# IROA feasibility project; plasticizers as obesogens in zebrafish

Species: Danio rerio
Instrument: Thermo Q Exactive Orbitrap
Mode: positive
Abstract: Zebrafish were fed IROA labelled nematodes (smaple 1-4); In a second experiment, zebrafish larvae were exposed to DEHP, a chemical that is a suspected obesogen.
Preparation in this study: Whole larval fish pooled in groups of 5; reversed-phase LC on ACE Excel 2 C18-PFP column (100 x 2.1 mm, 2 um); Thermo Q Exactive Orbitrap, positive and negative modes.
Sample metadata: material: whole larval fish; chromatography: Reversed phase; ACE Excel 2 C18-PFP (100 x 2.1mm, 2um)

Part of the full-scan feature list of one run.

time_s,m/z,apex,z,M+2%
743,331.002,8.1e4,1,15
743,290.268,7.4e4,1,-
743,350.987,6.7e4,-,-
744,79.018,1.8e5,-,-
744,186.221,1.7e5,1,-
745,245.077,2.7e5,1,-
745,149.023,1.9e5,1,-
745,89.507,7.3e4,-,-
746,103.075,6.3e4,-,-
746,107.070,3.8e4,-,-
746,163.133,1.9e5,1,-
746,359.238,1.5e5,1,-
746,79.018,1.6e5,-,-
747,81.518,5.0e4,-,-
747,329.004,9.5e4,1,29
748,191.143,2.8e5,1,-
748,213.148,1.2e5,1,-
748,79.018,1.6e5,-,-
748,195.137,7.9e4,-,-
750,376.201,1.9e5,1,6
750,273.206,4.5e4,-,-
751,311.185,1.3e5,1,-
751,288.253,4.4e4,-,-
751,310.234,3.9e4,-,-
752,79.018,1.8e5,-,-
752,211.169,4.3e4,-,-
753,419.302,5.4e4,1,-
753,773.497,4.6e4,1,-
753,228.120,1.9e5,2,-
753,414.214,1.1e5,1,11
753,434.310,7.0e4,1,-
753,768.537,5.9e4,1,-
753,70.013,2.1e5,-,-
753,79.018,1.7e5,-,-
753,307.224,4.7e4,-,-
754,243.195,4.8e4,-,-
755,200.201,1.9e5,1,-
755,217.180,1.0e5,1,-
755,169.093,4.8e4,-,-
755,193.122,1.3e5,1,-
755,104.107,4.5e4,-,-
756,89.507,7.4e4,-,-
756,244.262,1.3e5,1,-
756,235.132,4.1e4,-,-
757,181.122,1.0e5,1,-
757,241.142,9.4e4,-,-
757,310.257,4.2e4,-,-
757,102.061,4.1e4,-,-
757,82.537,1.3e5,-,-
758,79.018,1.5e5,-,-
758,279.192,5.8e4,1,-
758,246.149,5.5e4,1,-
758,239.201,3.8e4,-,-
758,257.211,5.9e4,1,-
759,202.086,9.3e4,1,-
759,357.120,5.2e4,1,-
759,191.143,5.1e4,-,-
759,364.224,6.2e4,1,-
759,272.257,2.4e5,1,-
759,598.449,9.7e4,-,-
759,293.152,4.8e4,-,-
760,85.101,5.7e4,-,-
760,89.507,7.7e4,-,-
760,90.507,4.7e4,-,-
761,330.227,8.6e4,1,-
761,335.183,4.9e4,1,-
761,239.127,4.7e4,-,-
761,295.190,3.0e5,1,-
761,288.289,8.9e4,1,-
761,313.236,7.9e4,1,-
761,217.104,6.0e4,2,-
761,335.217,1.3e5,1,-
762,302.135,2.7e5,1,-
762,120.081,1.4e5,1,-
762,224.091,4.4e4,-,-
763,299.257,8.5e4,1,-
763,219.195,1.1e5,1,-
763,236.222,7.2e4,1,-
763,281.247,4.0e4,1,-
763,317.268,3.8e4,-,-
763,79.018,1.4e5,-,-
765,200.237,7.9e4,-,-
765,244.226,4.8e4,-,-
765,89.507,7.5e4,-,-
766,186.185,5.7e4,-,-
766,187.585,4.2e4,-,-
766,196.591,8.9e4,2,-
766,225.147,7.1e4,1,-
766,339.153,4.3e4,-,-
767,437.193,2.2e5,1,4
767,460.269,7.1e4,1,-
767,432.237,7.1e4,1,-
767,415.212,1.2e5,1,-
767,453.166,5.9e4,1,-
767,299.256,1.4e5,1,-
767,79.018,1.4e5,-,-
767,153.127,7.0e4,-,-
767,339.250,6.7e4,1,-
767,334.294,4.9e4,1,-
767,219.138,4.0e4,2,-
